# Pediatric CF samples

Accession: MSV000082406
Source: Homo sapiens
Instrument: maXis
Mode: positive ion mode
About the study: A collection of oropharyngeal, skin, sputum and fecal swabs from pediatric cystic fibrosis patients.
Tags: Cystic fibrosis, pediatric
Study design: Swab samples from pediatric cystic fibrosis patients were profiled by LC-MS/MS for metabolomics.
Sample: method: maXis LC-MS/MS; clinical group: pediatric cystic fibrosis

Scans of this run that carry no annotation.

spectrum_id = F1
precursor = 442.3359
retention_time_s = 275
pico 107.0798 intens. 9
pico 109.0967 intens. 8
pico 111.0768 intens. 9
pico 147.0412 intens. 8
pico 165.1248 intens. 7
pico 201.0937 intens. 10
pico 231.0660 intens. 8
pico 233.0739 intens. 100
pico 234.0843 intens. 9
pico 235.1263 intens. 9
pico 245.0623 intens. 8
pico 245.1176 intens. 8
pico 371.1231 intens. 9
pico 407.1713 intens. 7

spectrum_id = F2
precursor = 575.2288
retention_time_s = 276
pico 109.1164 intens. 3
pico 167.0800 intens. 3
pico 216.1023 intens. 3
pico 233.0735 intens. 8
pico 243.0985 intens. 3
pico 261.1049 intens. 10
pico 303.1241 intens. 4
pico 337.1009 intens. 31
pico 338.1074 intens. 5
pico 365.1342 intens. 100
pico 365.2599 intens. 3
pico 366.1361 intens. 31

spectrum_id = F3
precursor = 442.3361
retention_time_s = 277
pico 135.0223 intens. 8
pico 135.0978 intens. 9
pico 147.1103 intens. 7
pico 161.0984 intens. 9
pico 179.1026 intens. 14
pico 205.1228 intens. 9
pico 223.1004 intens. 7
pico 233.0775 intens. 100
pico 233.1711 intens. 8
pico 234.0840 intens. 9
pico 263.0734 intens. 8
pico 282.0970 intens. 7
pico 289.1056 intens. 10
pico 326.1984 intens. 7

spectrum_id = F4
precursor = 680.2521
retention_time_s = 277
pico 335.1831 intens. 3
pico 337.1019 intens. 48
pico 338.1057 intens. 13
pico 365.1332 intens. 100
pico 365.1845 intens. 4
pico 366.1388 intens. 24
pico 367.1410 intens. 4

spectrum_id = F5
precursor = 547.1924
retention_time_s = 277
pico 233.0761 intens. 16
pico 335.1818 intens. 3
pico 337.1021 intens. 100
pico 338.1065 intens. 17

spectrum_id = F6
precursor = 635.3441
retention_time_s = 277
pico 193.1193 intens. 11
pico 319.1472 intens. 18
pico 321.1637 intens. 19
pico 323.1814 intens. 13
pico 337.1014 intens. 58
pico 338.1023 intens. 16
pico 347.0913 intens. 11
pico 348.2054 intens. 11
pico 365.1274 intens. 19
pico 387.1877 intens. 100
pico 388.1897 intens. 33
pico 389.1922 intens. 21
pico 465.2180 intens. 32
pico 466.2296 intens. 14

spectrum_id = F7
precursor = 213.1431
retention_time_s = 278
pico 77.0471 intens. 13
pico 78.0369 intens. 7
pico 81.0639 intens. 6
pico 95.0464 intens. 8
pico 101.0199 intens. 7
pico 105.0288 intens. 100
pico 115.0605 intens. 6
pico 119.0831 intens. 17
pico 128.0607 intens. 6
pico 134.0672 intens. 7
pico 149.0569 intens. 19
pico 186.1158 intens. 6
pico 200.9988 intens. 5

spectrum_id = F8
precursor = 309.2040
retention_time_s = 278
pico 95.0430 intens. 12
pico 122.0573 intens. 26
pico 123.0629 intens. 19
pico 131.0835 intens. 12
pico 136.0727 intens. 35
pico 149.0779 intens. 15
pico 179.1269 intens. 30
pico 192.1305 intens. 9
pico 200.0924 intens. 10
pico 206.1514 intens. 13
pico 262.2159 intens. 29
pico 290.2090 intens. 100
pico 307.1840 intens. 16
pico 309.2012 intens. 14

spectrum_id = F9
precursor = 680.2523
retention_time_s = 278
pico 337.1020 intens. 51
pico 338.1040 intens. 12
pico 365.1330 intens. 100
pico 365.1902 intens. 4
pico 366.1378 intens. 25
pico 367.1381 intens. 3

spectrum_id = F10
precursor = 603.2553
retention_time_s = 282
pico 261.1060 intens. 16
pico 262.1088 intens. 3
pico 365.1336 intens. 100
pico 365.1881 intens. 3
pico 366.1382 intens. 25

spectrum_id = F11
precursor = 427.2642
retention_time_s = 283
pico 125.0953 intens. 6
pico 161.1292 intens. 5
pico 177.0552 intens. 4
pico 183.0992 intens. 5
pico 213.0951 intens. 4
pico 215.0258 intens. 5
pico 217.1239 intens. 4
pico 228.0677 intens. 4
pico 247.1061 intens. 5
pico 261.1076 intens. 8
pico 357.2233 intens. 4
pico 369.1844 intens. 3
pico 425.2176 intens. 5
pico 427.2637 intens. 100

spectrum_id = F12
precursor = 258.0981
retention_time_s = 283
pico 105.0286 intens. 100
pico 105.0614 intens. 4
pico 106.0325 intens. 23
pico 107.0432 intens. 4
pico 108.0529 intens. 4
pico 108.0845 intens. 4
pico 117.0645 intens. 4
pico 119.0886 intens. 4
pico 156.0365 intens. 4
pico 163.0711 intens. 26
pico 164.0773 intens. 10
pico 176.0816 intens. 5
pico 204.0689 intens. 6
pico 215.0218 intens. 9

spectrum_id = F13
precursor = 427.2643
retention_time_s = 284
pico 105.0665 intens. 6
pico 109.0605 intens. 10
pico 111.0757 intens. 7
pico 123.0764 intens. 10
pico 135.0778 intens. 7
pico 137.0524 intens. 6
pico 151.1054 intens. 7
pico 159.0756 intens. 6
pico 171.1094 intens. 5
pico 227.0675 intens. 7
pico 229.0913 intens. 7
pico 231.0455 intens. 9
pico 285.1124 intens. 6
pico 427.2659 intens. 100

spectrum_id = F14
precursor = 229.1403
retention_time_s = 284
pico 91.0486 intens. 10
pico 95.0561 intens. 11
pico 105.0277 intens. 100
pico 106.0311 intens. 13
pico 107.0823 intens. 11
pico 130.0594 intens. 11
pico 140.0030 intens. 13
pico 140.9969 intens. 9
pico 142.0800 intens. 9
pico 149.0610 intens. 10
pico 151.0201 intens. 16
pico 193.0381 intens. 9
pico 197.0075 intens. 12
pico 215.0160 intens. 10

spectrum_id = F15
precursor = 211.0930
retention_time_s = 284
pico 77.0306 intens. 6
pico 77.0583 intens. 9
pico 81.0294 intens. 7
pico 91.0498 intens. 21
pico 102.0421 intens. 7
pico 105.0295 intens. 100
pico 106.0319 intens. 24
pico 111.0759 intens. 7
pico 129.0651 intens. 8
pico 132.9943 intens. 8
pico 152.0197 intens. 5
pico 165.0190 intens. 5
pico 190.0216 intens. 9
pico 205.0296 intens. 7

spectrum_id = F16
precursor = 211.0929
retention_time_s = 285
pico 77.0349 intens. 23
pico 84.9449 intens. 5
pico 91.0506 intens. 5
pico 95.0513 intens. 4
pico 105.0292 intens. 100
pico 106.0333 intens. 9
pico 115.0505 intens. 15
pico 122.0615 intens. 4
pico 123.9662 intens. 6
pico 129.0219 intens. 6
pico 165.0690 intens. 5
pico 190.0431 intens. 6
pico 200.0455 intens. 5
pico 201.0484 intens. 5

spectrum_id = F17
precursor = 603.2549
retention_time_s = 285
pico 261.1071 intens. 28
pico 365.1339 intens. 100
pico 365.1835 intens. 3
pico 366.1381 intens. 22
pico 367.1393 intens. 5
pico 367.1745 intens. 6
pico 385.1915 intens. 4

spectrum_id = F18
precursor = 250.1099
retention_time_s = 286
pico 99.0242 intens. 8
pico 105.0298 intens. 70
pico 106.0321 intens. 9
pico 117.0368 intens. 14
pico 135.0446 intens. 17
pico 181.0338 intens. 12
pico 183.0295 intens. 8
pico 199.0405 intens. 100
pico 200.0455 intens. 22
pico 203.0519 intens. 16
pico 215.0203 intens. 15
pico 221.0629 intens. 20
pico 239.0730 intens. 60
pico 240.0737 intens. 16

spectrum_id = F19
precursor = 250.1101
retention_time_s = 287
pico 105.0285 intens. 65
pico 135.0457 intens. 9
pico 136.0464 intens. 11
pico 163.0704 intens. 16
pico 164.0246 intens. 7
pico 181.0319 intens. 23
pico 182.0346 intens. 11
pico 199.0416 intens. 100
pico 200.0450 intens. 32
pico 201.0425 intens. 18
pico 203.0516 intens. 14
pico 221.0638 intens. 18
pico 239.0729 intens. 89
pico 240.0753 intens. 17

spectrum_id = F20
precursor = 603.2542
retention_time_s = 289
pico 261.1075 intens. 21
pico 262.1105 intens. 6
pico 365.1339 intens. 100
pico 365.1912 intens. 4
pico 366.1355 intens. 23
pico 367.1339 intens. 3
pico 367.2047 intens. 4

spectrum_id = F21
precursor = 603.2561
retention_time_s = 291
pico 261.1060 intens. 27
pico 365.1339 intens. 100
pico 365.1881 intens. 4
pico 366.1379 intens. 17
pico 367.1400 intens. 4
pico 367.2043 intens. 3

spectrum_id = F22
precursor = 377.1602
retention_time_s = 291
pico 105.0293 intens. 17
pico 160.9865 intens. 11
pico 178.9984 intens. 13
pico 191.0554 intens. 11
pico 197.0092 intens. 18
pico 197.0799 intens. 33
pico 206.0856 intens. 8
pico 209.0651 intens. 27
pico 215.0193 intens. 43
pico 258.0987 intens. 100
pico 277.0735 intens. 23
pico 289.1317 intens. 9
pico 295.0824 intens. 57
pico 313.0943 intens. 23

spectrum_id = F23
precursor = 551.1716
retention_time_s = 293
pico 160.9873 intens. 19
pico 178.9985 intens. 20
pico 197.0091 intens. 23
pico 215.0183 intens. 83
pico 261.1065 intens. 19
pico 277.0716 intens. 43
pico 295.0839 intens. 65
pico 311.1371 intens. 14
pico 313.0496 intens. 19
pico 313.0939 intens. 100
pico 314.0907 intens. 18
pico 331.0585 intens. 61
pico 332.0648 intens. 19
pico 549.2916 intens. 21

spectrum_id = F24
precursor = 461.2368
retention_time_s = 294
pico 163.0733 intens. 13
pico 197.0808 intens. 11
pico 222.1180 intens. 12
pico 235.0903 intens. 9
pico 258.0992 intens. 100
pico 259.0987 intens. 10
pico 261.1101 intens. 68
pico 262.1124 intens. 11
pico 296.0948 intens. 14
pico 341.1722 intens. 12
pico 341.6820 intens. 10
pico 399.1093 intens. 12
pico 417.1206 intens. 16
pico 459.2049 intens. 10

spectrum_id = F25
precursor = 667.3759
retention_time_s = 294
pico 261.1074 intens. 100
pico 261.1518 intens. 4
pico 262.1105 intens. 9
pico 263.1763 intens. 3
pico 337.1012 intens. 16
pico 338.1138 intens. 3
pico 351.1797 intens. 3
pico 353.2248 intens. 10
pico 427.1010 intens. 5
pico 427.2135 intens. 3
pico 431.1992 intens. 9
pico 665.3701 intens. 4

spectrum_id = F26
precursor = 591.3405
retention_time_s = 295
pico 253.1276 intens. 5
pico 261.1067 intens. 100
pico 262.1097 intens. 10
pico 271.1364 intens. 6
pico 335.2076 intens. 4
pico 346.1889 intens. 4
pico 353.2277 intens. 96
pico 354.2289 intens. 21
pico 355.2311 intens. 6
pico 371.2259 intens. 11
pico 372.2231 intens. 4
pico 464.2149 intens. 21
pico 465.2213 intens. 11
pico 466.2271 intens. 9

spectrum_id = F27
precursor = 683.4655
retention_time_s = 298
pico 337.1017 intens. 3
pico 353.2267 intens. 100
pico 354.2304 intens. 18
pico 355.2317 intens. 4
pico 365.1324 intens. 9
pico 366.1363 intens. 7
pico 369.1920 intens. 6
pico 371.2263 intens. 12
pico 372.2277 intens. 4
pico 387.2056 intens. 7

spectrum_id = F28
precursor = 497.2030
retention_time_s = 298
pico 131.0796 intens. 4
pico 259.0913 intens. 53
pico 260.0945 intens. 7
pico 261.1075 intens. 100
pico 262.1106 intens. 10
pico 377.1522 intens. 4
pico 437.1774 intens. 11
pico 497.1957 intens. 5

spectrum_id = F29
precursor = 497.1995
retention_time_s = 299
pico 133.0953 intens. 6
pico 175.1081 intens. 10
pico 259.0916 intens. 28
pico 260.0981 intens. 4
pico 261.1081 intens. 100
pico 262.1087 intens. 13
pico 317.1360 intens. 15
pico 377.1566 intens. 14
pico 378.1621 intens. 4
pico 437.1749 intens. 24
pico 438.1776 intens. 5
pico 497.1965 intens. 14

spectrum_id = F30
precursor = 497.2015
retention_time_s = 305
pico 133.0999 intens. 3
pico 175.1100 intens. 5
pico 259.0919 intens. 100
pico 260.0952 intens. 14
pico 261.1077 intens. 36
pico 262.1109 intens. 6
pico 317.1328 intens. 5
pico 377.1540 intens. 9
pico 437.1754 intens. 10
pico 497.2081 intens. 4

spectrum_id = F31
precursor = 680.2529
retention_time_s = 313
pico 337.1022 intens. 46
pico 338.1087 intens. 7
pico 351.2114 intens. 22
pico 352.2166 intens. 4
pico 353.2268 intens. 32
pico 354.2295 intens. 6
pico 365.1337 intens. 100
pico 366.1377 intens. 18
pico 367.1431 intens. 4
pico 371.2224 intens. 4

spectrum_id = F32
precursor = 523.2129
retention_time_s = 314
pico 117.0678 intens. 30
pico 121.0628 intens. 13
pico 143.0800 intens. 20
pico 201.1230 intens. 25
pico 219.1405 intens. 13
pico 223.1230 intens. 13
pico 343.1530 intens. 20
pico 403.1710 intens. 54
pico 404.1715 intens. 13
pico 463.1902 intens. 100
pico 464.1889 intens. 22
pico 521.2717 intens. 37
pico 521.3149 intens. 16
pico 523.2162 intens. 67

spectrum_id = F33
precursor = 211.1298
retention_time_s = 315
pico 77.0342 intens. 10
pico 91.0494 intens. 28
pico 104.0555 intens. 10
pico 105.0283 intens. 100
pico 105.0575 intens. 15
pico 106.0402 intens. 10
pico 107.0574 intens. 11
pico 113.0286 intens. 10
pico 144.9905 intens. 10
pico 149.0555 intens. 16
pico 149.0892 intens. 9
pico 175.0264 intens. 10
pico 191.0290 intens. 10
pico 199.0211 intens. 14

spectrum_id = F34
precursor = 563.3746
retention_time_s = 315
pico 135.0738 intens. 4
pico 143.0881 intens. 4
pico 176.0993 intens. 4
pico 233.0773 intens. 6
pico 249.1448 intens. 5
pico 261.1454 intens. 5
pico 337.1039 intens. 14
pico 351.1713 intens. 4
pico 351.2079 intens. 9
pico 353.2209 intens. 5
pico 389.2196 intens. 4
pico 561.2927 intens. 8
pico 561.3447 intens. 10
pico 563.3746 intens. 100

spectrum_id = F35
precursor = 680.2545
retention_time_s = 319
pico 337.1029 intens. 57
pico 338.1053 intens. 12
pico 349.1971 intens. 3
pico 365.1335 intens. 100
pico 366.1378 intens. 28
pico 367.1197 intens. 6

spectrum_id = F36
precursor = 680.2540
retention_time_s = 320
pico 337.1020 intens. 48
pico 338.1060 intens. 8
pico 351.2081 intens. 4
pico 365.1338 intens. 100
pico 365.1916 intens. 3
pico 366.1379 intens. 19

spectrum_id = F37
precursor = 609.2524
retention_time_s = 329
pico 143.0814 intens. 13
pico 227.1378 intens. 38
pico 287.1663 intens. 11
pico 309.1436 intens. 13
pico 337.1016 intens. 28
pico 353.0958 intens. 17
pico 369.1656 intens. 17
pico 429.1863 intens. 13
pico 489.2082 intens. 32
pico 490.2083 intens. 13
pico 549.2299 intens. 100
pico 550.2269 intens. 22
pico 607.3597 intens. 12
pico 609.2509 intens. 78

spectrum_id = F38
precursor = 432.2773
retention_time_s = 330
pico 97.0988 intens. 32
pico 111.0754 intens. 22
pico 121.0262 intens. 34
pico 121.0960 intens. 23
pico 124.1153 intens. 29
pico 125.0976 intens. 42
pico 130.0771 intens. 24
pico 133.0642 intens. 27
pico 135.1106 intens. 51
pico 137.0928 intens. 27
pico 178.9951 intens. 21
pico 227.1314 intens. 23
pico 293.1699 intens. 24
pico 432.2782 intens. 100

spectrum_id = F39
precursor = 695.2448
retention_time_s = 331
pico 149.0569 intens. 4
pico 167.1008 intens. 4
pico 335.1821 intens. 3
pico 337.1003 intens. 11
pico 353.0977 intens. 100
pico 354.0995 intens. 21
pico 365.1334 intens. 98
pico 365.1897 intens. 7
pico 365.2573 intens. 4
pico 366.1349 intens. 20
pico 367.2080 intens. 3

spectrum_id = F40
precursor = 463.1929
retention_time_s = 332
pico 137.0557 intens. 3
pico 143.1024 intens. 3
pico 149.0554 intens. 5
pico 181.0515 intens. 3
pico 193.1499 intens. 3
pico 215.0174 intens. 3
pico 261.1037 intens. 5
pico 265.0945 intens. 3
pico 270.0635 intens. 3
pico 347.1107 intens. 17
pico 348.1124 intens. 4
pico 351.1818 intens. 3
pico 460.3210 intens. 3
pico 463.1924 intens. 100

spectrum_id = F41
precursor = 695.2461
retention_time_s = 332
pico 159.1190 intens. 8
pico 337.1020 intens. 19
pico 350.1878 intens. 5
pico 353.0971 intens. 100
pico 354.1015 intens. 26
pico 365.1330 intens. 98
pico 366.1413 intens. 33
pico 371.2329 intens. 7
pico 377.2263 intens. 6
pico 381.1022 intens. 5
pico 381.1315 intens. 5
pico 381.1914 intens. 5
pico 382.1303 intens. 9
pico 693.3817 intens. 8

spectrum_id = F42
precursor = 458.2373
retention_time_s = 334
pico 105.0288 intens. 14
pico 119.0847 intens. 5
pico 125.0926 intens. 5
pico 149.0551 intens. 100
pico 150.0614 intens. 14
pico 159.0597 intens. 7
pico 162.1101 intens. 10
pico 173.0781 intens. 7
pico 193.0818 intens. 12
pico 253.1455 intens. 5
pico 254.9454 intens. 5
pico 261.1035 intens. 6
pico 289.1380 intens. 6
pico 365.1526 intens. 6

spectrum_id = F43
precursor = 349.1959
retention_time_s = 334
pico 77.0344 intens. 8
pico 93.0317 intens. 8
pico 105.0276 intens. 34
pico 120.0009 intens. 10
pico 121.0246 intens. 100
pico 149.0576 intens. 33
pico 165.0518 intens. 71
pico 176.0966 intens. 10
pico 221.0509 intens. 9
pico 259.0598 intens. 9
pico 259.2036 intens. 8
pico 277.2158 intens. 8
pico 291.1991 intens. 9
pico 295.1598 intens. 7

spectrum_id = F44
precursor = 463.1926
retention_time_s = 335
pico 187.1064 intens. 2
pico 194.0716 intens. 2
pico 203.1248 intens. 2
pico 210.0992 intens. 2
pico 233.0727 intens. 12
pico 250.1105 intens. 2
pico 261.1024 intens. 2
pico 299.1966 intens. 2
pico 334.1330 intens. 2
pico 340.1989 intens. 2
pico 347.1109 intens. 30
pico 348.1150 intens. 5
pico 460.2650 intens. 2
pico 463.1923 intens. 100

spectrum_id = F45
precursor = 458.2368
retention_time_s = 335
pico 105.0286 intens. 13
pico 106.0329 intens. 6
pico 109.0973 intens. 5
pico 125.0900 intens. 5
pico 143.1045 intens. 5
pico 149.0553 intens. 100
pico 151.1081 intens. 7
pico 159.0679 intens. 5
pico 162.1101 intens. 7
pico 163.0692 intens. 9
pico 173.0782 intens. 8
pico 227.1248 intens. 13
pico 253.1400 intens. 18
pico 254.1359 intens. 5

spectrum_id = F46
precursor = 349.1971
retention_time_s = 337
pico 105.0289 intens. 28
pico 119.0838 intens. 6
pico 121.0235 intens. 62
pico 122.0325 intens. 4
pico 125.0913 intens. 7
pico 137.0206 intens. 11
pico 138.0250 intens. 4
pico 149.0559 intens. 78
pico 150.0604 intens. 8
pico 165.0515 intens. 100
pico 166.0555 intens. 9
pico 227.0414 intens. 5
pico 291.1933 intens. 5
pico 295.0909 intens. 4

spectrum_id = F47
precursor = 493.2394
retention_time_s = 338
pico 117.0634 intens. 5
pico 164.1026 intens. 5
pico 233.0734 intens. 9
pico 236.2381 intens. 12
pico 237.2372 intens. 5
pico 249.0637 intens. 4
pico 249.1080 intens. 9
pico 254.2455 intens. 6
pico 327.0633 intens. 6
pico 337.1071 intens. 5
pico 348.2230 intens. 5
pico 367.1697 intens. 5
pico 491.2571 intens. 5
pico 493.2394 intens. 100

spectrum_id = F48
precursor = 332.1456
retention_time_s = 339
pico 105.0296 intens. 68
pico 121.0238 intens. 8
pico 149.0558 intens. 100
pico 150.0611 intens. 11
pico 165.0513 intens. 10

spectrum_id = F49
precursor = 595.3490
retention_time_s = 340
pico 124.0732 intens. 13
pico 163.0699 intens. 6
pico 180.0987 intens. 100
pico 181.1021 intens. 15
pico 303.1676 intens. 42
pico 304.1708 intens. 9
pico 337.1065 intens. 8
pico 343.1649 intens. 12
pico 344.1668 intens. 8
pico 347.1818 intens. 7
pico 349.1971 intens. 13
pico 351.2098 intens. 6
pico 353.0966 intens. 7
pico 593.3268 intens. 7

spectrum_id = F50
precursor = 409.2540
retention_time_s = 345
pico 105.0298 intens. 11
pico 125.0555 intens. 4
pico 145.0108 intens. 5
pico 145.0957 intens. 5
pico 151.0399 intens. 6
pico 187.0788 intens. 5
pico 196.0962 intens. 4
pico 201.0425 intens. 9
pico 269.1380 intens. 6
pico 309.1707 intens. 6
pico 353.1980 intens. 20
pico 394.2138 intens. 5
pico 407.2314 intens. 5
pico 409.2552 intens. 100

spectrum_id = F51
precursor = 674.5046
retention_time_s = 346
pico 117.0866 intens. 33
pico 118.0969 intens. 17
pico 149.0567 intens. 26
pico 163.0719 intens. 90
pico 175.1326 intens. 22
pico 233.1704 intens. 15
pico 253.1558 intens. 20
pico 313.1766 intens. 18
pico 333.1974 intens. 15
pico 337.1042 intens. 20
pico 351.2191 intens. 21
pico 359.1485 intens. 16
pico 365.1334 intens. 100
pico 674.5024 intens. 22

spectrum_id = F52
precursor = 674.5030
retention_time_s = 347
pico 117.0865 intens. 39
pico 133.0842 intens. 11
pico 149.0564 intens. 28
pico 163.0737 intens. 45
pico 175.1296 intens. 26
pico 233.1724 intens. 21
pico 253.1554 intens. 12
pico 335.2161 intens. 12
pico 337.1029 intens. 55
pico 359.1419 intens. 22
pico 365.1342 intens. 100
pico 365.1934 intens. 11
pico 366.1418 intens. 14
pico 674.5123 intens. 14

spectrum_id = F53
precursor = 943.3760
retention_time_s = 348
pico 124.0453 intens. 10
pico 155.0943 intens. 9
pico 175.1102 intens. 16
pico 179.1102 intens. 9
pico 242.1544 intens. 12
pico 261.0957 intens. 9
pico 352.2080 intens. 9
pico 424.2761 intens. 9
pico 510.8077 intens. 9
pico 533.7559 intens. 9
pico 613.2601 intens. 9
pico 703.3763 intens. 10
pico 938.5279 intens. 9
pico 943.3796 intens. 100

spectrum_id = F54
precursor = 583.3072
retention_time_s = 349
pico 123.0597 intens. 11
pico 123.1094 intens. 16
pico 185.1170 intens. 11
pico 267.1537 intens. 23
pico 268.1602 intens. 14
pico 271.0966 intens. 12
pico 337.1019 intens. 99
pico 338.1089 intens. 21
pico 349.1985 intens. 11
pico 378.9433 intens. 10
pico 395.1981 intens. 30
pico 423.1976 intens. 15
pico 581.3088 intens. 16
pico 583.3128 intens. 100

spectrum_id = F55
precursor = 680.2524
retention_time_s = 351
pico 335.0856 intens. 5
pico 337.1027 intens. 42
pico 338.1067 intens. 7
pico 365.1343 intens. 100
pico 366.1369 intens. 22
pico 367.1404 intens. 4

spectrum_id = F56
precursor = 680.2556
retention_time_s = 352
pico 337.1024 intens. 39
pico 338.1067 intens. 6
pico 365.1334 intens. 100
pico 366.1378 intens. 21

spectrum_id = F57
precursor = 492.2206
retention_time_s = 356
pico 105.0296 intens. 19
pico 135.0793 intens. 3
pico 149.0191 intens. 10
pico 149.0564 intens. 100
pico 150.0571 intens. 12
pico 163.0697 intens. 3
pico 193.0847 intens. 5

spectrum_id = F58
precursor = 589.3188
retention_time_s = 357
pico 125.0911 intens. 35
pico 171.0990 intens. 28
pico 189.1111 intens. 33
pico 213.1090 intens. 26
pico 227.1252 intens. 100
pico 245.1355 intens. 24
pico 261.1046 intens. 26
pico 349.1914 intens. 19
pico 383.2022 intens. 29
pico 397.2214 intens. 20
pico 401.2117 intens. 22
pico 571.3060 intens. 16
pico 575.2751 intens. 16
pico 586.4091 intens. 16

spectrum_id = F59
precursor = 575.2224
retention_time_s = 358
pico 189.1096 intens. 3
pico 227.1232 intens. 13
pico 233.0712 intens. 3
pico 245.1346 intens. 4
pico 261.1071 intens. 38
pico 262.1116 intens. 9
pico 336.2188 intens. 5
pico 337.1008 intens. 100
pico 338.1017 intens. 21
pico 365.1331 intens. 34
pico 366.1389 intens. 12
pico 397.3048 intens. 8
pico 573.2816 intens. 4
pico 573.3435 intens. 3

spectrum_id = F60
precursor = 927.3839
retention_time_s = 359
pico 179.1016 intens. 4
pico 211.1048 intens. 4
pico 237.1371 intens. 4
pico 335.2219 intens. 3
pico 366.2154 intens. 7
pico 425.2342 intens. 5
pico 482.2509 intens. 4
pico 807.3415 intens. 5
pico 867.3563 intens. 23
pico 868.3751 intens. 3
pico 869.3641 intens. 4
pico 923.0094 intens. 12
pico 924.0196 intens. 5
pico 927.3777 intens. 100

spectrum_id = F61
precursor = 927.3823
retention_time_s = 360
pico 281.1025 intens. 2
pico 306.1938 intens. 2
pico 365.2142 intens. 4
pico 425.2341 intens. 3
pico 426.2328 intens. 4
pico 427.2507 intens. 2
pico 807.3362 intens. 4
pico 867.3621 intens. 17
pico 868.3640 intens. 8
pico 869.3741 intens. 3
pico 923.0087 intens. 3
pico 924.0079 intens. 3
pico 925.3593 intens. 2
pico 927.3815 intens. 100

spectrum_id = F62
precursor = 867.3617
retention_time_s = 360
pico 95.0454 intens. 4
pico 160.1143 intens. 5
pico 213.1245 intens. 4
pico 261.1042 intens. 4
pico 266.1532 intens. 4
pico 366.2092 intens. 4
pico 393.1404 intens. 4
pico 479.2742 intens. 5
pico 509.3108 intens. 4
pico 519.2880 intens. 5
pico 747.3232 intens. 4
pico 807.3550 intens. 10
pico 808.3547 intens. 6
pico 867.3595 intens. 100

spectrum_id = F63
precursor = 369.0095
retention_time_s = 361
pico 105.0068 intens. 15
pico 106.0064 intens. 7
pico 125.0234 intens. 7
pico 134.9481 intens. 46
pico 149.0216 intens. 26
pico 152.9559 intens. 100
pico 156.9834 intens. 7
pico 162.9389 intens. 23
pico 180.9464 intens. 30
pico 198.9520 intens. 7
pico 215.0170 intens. 9
pico 216.9927 intens. 15
pico 268.2001 intens. 11
pico 351.0990 intens. 7

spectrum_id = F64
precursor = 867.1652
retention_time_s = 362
pico 121.0338 intens. 3
pico 177.0464 intens. 3
pico 306.1102 intens. 3
pico 365.1311 intens. 4
pico 366.1300 intens. 4
pico 369.1676 intens. 3
pico 426.1372 intens. 3
pico 469.1456 intens. 3
pico 523.1748 intens. 3
pico 747.1533 intens. 5
pico 807.1555 intens. 15
pico 808.1646 intens. 9
pico 865.2559 intens. 3
pico 867.1639 intens. 100

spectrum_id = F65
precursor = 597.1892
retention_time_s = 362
pico 99.0168 intens. 11
pico 101.0325 intens. 13
pico 151.0744 intens. 13
pico 218.0397 intens. 10
pico 285.0470 intens. 18
pico 337.0325 intens. 18
pico 353.1429 intens. 17
pico 365.0599 intens. 12
pico 369.1233 intens. 11
pico 371.1134 intens. 10
pico 387.1438 intens. 12
pico 409.1206 intens. 43
pico 595.2085 intens. 100
pico 597.1863 intens. 62

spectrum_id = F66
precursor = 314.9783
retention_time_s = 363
pico 91.0087 intens. 4
pico 104.9820 intens. 100
pico 105.9850 intens. 8
pico 137.0311 intens. 3
pico 148.9884 intens. 83
pico 149.9915 intens. 10

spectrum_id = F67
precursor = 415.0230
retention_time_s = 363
pico 91.0080 intens. 9
pico 98.9947 intens. 3
pico 103.0032 intens. 4
pico 105.0181 intens. 3
pico 107.0332 intens. 20
pico 117.0125 intens. 7
pico 119.0280 intens. 100
pico 120.0295 intens. 12
pico 135.0158 intens. 14

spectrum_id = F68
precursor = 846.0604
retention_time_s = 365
pico 119.0274 intens. 58
pico 120.0301 intens. 9
pico 135.0154 intens. 17
pico 203.0116 intens. 9
pico 281.0114 intens. 24
pico 282.0126 intens. 6
pico 365.0457 intens. 10
pico 397.0134 intens. 6
pico 415.0245 intens. 100
pico 416.0256 intens. 18
pico 417.0277 intens. 7
pico 436.9966 intens. 36
pico 841.9726 intens. 12
pico 842.9653 intens. 11

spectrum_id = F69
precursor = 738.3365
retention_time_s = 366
pico 181.0823 intens. 9
pico 335.1383 intens. 9
pico 337.0237 intens. 18
pico 337.1594 intens. 10
pico 365.0632 intens. 9
pico 379.1280 intens. 9
pico 381.0383 intens. 13
pico 395.0113 intens. 17
pico 397.1244 intens. 26
pico 398.1284 intens. 11
pico 411.1700 intens. 9
pico 423.1498 intens. 10
pico 425.1308 intens. 10
pico 738.3361 intens. 100

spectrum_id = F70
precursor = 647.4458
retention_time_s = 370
pico 149.0556 intens. 22
pico 150.0599 intens. 4
pico 333.2019 intens. 7
pico 335.2158 intens. 51
pico 336.2209 intens. 12
pico 337.1014 intens. 100
pico 337.2306 intens. 16
pico 338.1039 intens. 10
pico 353.2200 intens. 3
pico 365.1395 intens. 3

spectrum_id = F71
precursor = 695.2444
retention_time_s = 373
pico 335.2163 intens. 6
pico 337.1022 intens. 16
pico 381.1286 intens. 100
pico 382.1327 intens. 23
pico 383.1319 intens. 3

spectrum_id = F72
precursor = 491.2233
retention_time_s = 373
pico 105.0330 intens. 8
pico 109.0610 intens. 7
pico 157.0995 intens. 7
pico 185.1372 intens. 7
pico 207.0948 intens. 9
pico 221.0880 intens. 6
pico 232.0952 intens. 7
pico 243.0978 intens. 7
pico 271.1169 intens. 11
pico 335.1894 intens. 8
pico 369.1926 intens. 15
pico 375.1376 intens. 27
pico 489.2889 intens. 30
pico 491.2231 intens. 100

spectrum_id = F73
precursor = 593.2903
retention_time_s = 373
pico 107.0440 intens. 20
pico 247.0834 intens. 15
pico 250.0920 intens. 17
pico 269.1135 intens. 20
pico 277.1775 intens. 16
pico 283.1467 intens. 18
pico 311.1190 intens. 42
pico 335.2094 intens. 18
pico 336.2198 intens. 14
pico 337.1010 intens. 28
pico 381.1293 intens. 100
pico 382.1323 intens. 22
pico 575.2770 intens. 19
pico 591.3007 intens. 22

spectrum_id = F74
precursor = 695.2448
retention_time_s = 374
pico 335.2180 intens. 6
pico 337.1030 intens. 23
pico 338.1053 intens. 6
pico 365.1376 intens. 3
pico 381.1299 intens. 100
pico 382.1339 intens. 19
pico 383.1366 intens. 4

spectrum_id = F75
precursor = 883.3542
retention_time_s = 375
pico 157.0841 intens. 12
pico 167.0991 intens. 10
pico 177.1094 intens. 19
pico 191.1063 intens. 10
pico 259.1494 intens. 10
pico 289.1710 intens. 11
pico 321.1846 intens. 12
pico 335.2146 intens. 10
pico 437.1994 intens. 10
pico 456.7835 intens. 10
pico 569.2582 intens. 29
pico 571.2422 intens. 10
pico 823.3402 intens. 20
pico 883.3582 intens. 100

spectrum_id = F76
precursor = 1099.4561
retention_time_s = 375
pico 153.0881 intens. 3
pico 337.2284 intens. 3
pico 341.2101 intens. 4
pico 424.2629 intens. 3
pico 478.2666 intens. 5
pico 481.2493 intens. 4
pico 597.2995 intens. 4
pico 599.3026 intens. 3
pico 658.3322 intens. 3
pico 659.3262 intens. 3
pico 718.3370 intens. 3
pico 1039.4304 intens. 9
pico 1097.5044 intens. 3
pico 1099.4567 intens. 100

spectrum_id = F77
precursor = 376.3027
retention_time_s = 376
pico 105.0292 intens. 100
pico 121.0241 intens. 74
pico 123.0767 intens. 9
pico 137.0179 intens. 32
pico 147.1094 intens. 9
pico 150.0591 intens. 13
pico 163.0721 intens. 32
pico 172.9395 intens. 9
pico 179.0668 intens. 49
pico 190.9503 intens. 12
pico 231.2104 intens. 13
pico 235.1632 intens. 9
pico 239.1184 intens. 9
pico 264.2628 intens. 12

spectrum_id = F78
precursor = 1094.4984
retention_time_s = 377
pico 417.2355 intens. 52
pico 477.2637 intens. 49
pico 537.2812 intens. 67
pico 538.2819 intens. 43
pico 597.3072 intens. 100
pico 598.3010 intens. 26
pico 657.3273 intens. 64
pico 658.3395 intens. 42
pico 717.3414 intens. 47
pico 777.3770 intens. 29
pico 837.3932 intens. 45
pico 957.4271 intens. 63
pico 1017.4491 intens. 29
pico 1094.5046 intens. 54

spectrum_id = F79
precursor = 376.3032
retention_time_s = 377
pico 105.0292 intens. 100
pico 105.0894 intens. 7
pico 106.0313 intens. 14
pico 121.0245 intens. 47
pico 130.0806 intens. 7
pico 149.0572 intens. 49
pico 163.0727 intens. 35
pico 179.0667 intens. 33
pico 215.0774 intens. 7
pico 263.1009 intens. 10
pico 312.2835 intens. 8
pico 357.2792 intens. 9
pico 364.0835 intens. 6
pico 373.2390 intens. 7

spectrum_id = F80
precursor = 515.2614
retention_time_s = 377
pico 129.0670 intens. 11
pico 134.0628 intens. 8
pico 151.1064 intens. 9
pico 153.0843 intens. 10
pico 168.0873 intens. 8
pico 173.0856 intens. 8
pico 190.0404 intens. 8
pico 215.1438 intens. 11
pico 223.1189 intens. 9
pico 245.0658 intens. 10
pico 293.2087 intens. 11
pico 391.2491 intens. 8
pico 498.2857 intens. 8
pico 515.2628 intens. 100

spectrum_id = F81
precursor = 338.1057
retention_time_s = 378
pico 105.0285 intens. 100
pico 105.0540 intens. 19
pico 108.0368 intens. 18
pico 110.0675 intens. 19
pico 122.0572 intens. 17
pico 149.0532 intens. 35
pico 160.9906 intens. 17
pico 161.1235 intens. 18
pico 181.0268 intens. 27
pico 182.9961 intens. 29
pico 208.9586 intens. 26
pico 215.0204 intens. 27
pico 265.0967 intens. 24
pico 338.1064 intens. 32

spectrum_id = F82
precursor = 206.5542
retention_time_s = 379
pico 77.0329 intens. 13
pico 84.9539 intens. 6
pico 105.0298 intens. 71
pico 106.0346 intens. 6
pico 147.9814 intens. 23
pico 149.9731 intens. 8
pico 160.9839 intens. 23
pico 163.0200 intens. 8
pico 164.9517 intens. 7
pico 178.9985 intens. 40
pico 179.9984 intens. 20
pico 184.0012 intens. 21
pico 197.0091 intens. 100
pico 202.0115 intens. 16

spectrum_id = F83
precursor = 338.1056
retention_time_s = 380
pico 105.0257 intens. 60
pico 105.0636 intens. 31
pico 108.0358 intens. 27
pico 116.0514 intens. 19
pico 146.0449 intens. 18
pico 149.0547 intens. 65
pico 150.0535 intens. 28
pico 160.9941 intens. 17
pico 199.9999 intens. 26
pico 215.1848 intens. 23
pico 216.0278 intens. 42
pico 220.0106 intens. 18
pico 234.2420 intens. 19
pico 338.1082 intens. 100

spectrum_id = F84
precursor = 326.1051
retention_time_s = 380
pico 105.0290 intens. 71
pico 106.0336 intens. 8
pico 149.0557 intens. 100
pico 150.0578 intens. 15
pico 181.0291 intens. 3
pico 199.0413 intens. 16
pico 207.0471 intens. 3
pico 225.0576 intens. 11
pico 303.0671 intens. 5

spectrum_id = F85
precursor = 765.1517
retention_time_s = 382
pico 149.0562 intens. 4
pico 184.0709 intens. 5
pico 373.2247 intens. 6
pico 451.0377 intens. 39
pico 452.0423 intens. 6
pico 469.0465 intens. 100
pico 470.0519 intens. 21
pico 471.0466 intens. 7
pico 669.3341 intens. 3

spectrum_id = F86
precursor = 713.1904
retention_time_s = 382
pico 149.0563 intens. 13
pico 215.0171 intens. 5
pico 285.0571 intens. 5
pico 337.1027 intens. 10
pico 338.1089 intens. 4
pico 357.2506 intens. 6
pico 371.0745 intens. 7
pico 373.2287 intens. 4
pico 389.0867 intens. 5
pico 399.0731 intens. 100
pico 399.1806 intens. 4
pico 400.0741 intens. 20
pico 417.0827 intens. 82
pico 418.0860 intens. 17

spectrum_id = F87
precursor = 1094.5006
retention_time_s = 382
pico 357.2185 intens. 65
pico 537.2833 intens. 100
pico 538.2912 intens. 35
pico 597.3060 intens. 81
pico 598.3152 intens. 44
pico 657.3245 intens. 95
pico 658.3283 intens. 38
pico 717.3452 intens. 67
pico 777.3638 intens. 36
pico 897.4064 intens. 35
pico 957.4462 intens. 39
pico 958.4393 intens. 38
pico 1017.4550 intens. 52
pico 1094.5084 intens. 48

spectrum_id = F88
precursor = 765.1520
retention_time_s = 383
pico 149.0562 intens. 5
pico 184.0704 intens. 4
pico 337.1029 intens. 6
pico 389.0909 intens. 5
pico 451.0385 intens. 42
pico 452.0357 intens. 5
pico 453.0402 intens. 3
pico 469.0461 intens. 100
pico 470.0492 intens. 18
pico 471.0465 intens. 9

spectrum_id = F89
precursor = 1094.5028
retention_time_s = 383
pico 417.2471 intens. 50
pico 477.2613 intens. 58
pico 537.2781 intens. 45
pico 538.2843 intens. 54
pico 597.3016 intens. 100
pico 598.3018 intens. 48
pico 657.3280 intens. 96
pico 658.3206 intens. 53
pico 717.3374 intens. 71
pico 777.3760 intens. 52
pico 897.4340 intens. 62
pico 957.4376 intens. 84
pico 1017.4422 intens. 70
pico 1094.5034 intens. 81

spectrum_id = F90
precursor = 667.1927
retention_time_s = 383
pico 334.0955 intens. 7
pico 337.1013 intens. 19
pico 338.1047 intens. 6
pico 351.1184 intens. 24
pico 351.2123 intens. 4
pico 352.1215 intens. 4
pico 353.0760 intens. 100
pico 354.0801 intens. 21
pico 355.0764 intens. 8
pico 355.2141 intens. 4
pico 369.1956 intens. 6
pico 373.2257 intens. 24
pico 374.2268 intens. 3
pico 391.2363 intens. 12

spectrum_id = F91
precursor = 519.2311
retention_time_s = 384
pico 105.0308 intens. 12
pico 149.0564 intens. 22
pico 163.0732 intens. 3
pico 334.0935 intens. 100
pico 335.1012 intens. 7
pico 337.1044 intens. 3
pico 353.1689 intens. 10
pico 371.0777 intens. 6
pico 389.0864 intens. 5
pico 475.1051 intens. 12
pico 493.1107 intens. 6
pico 494.1154 intens. 4
pico 517.3045 intens. 4
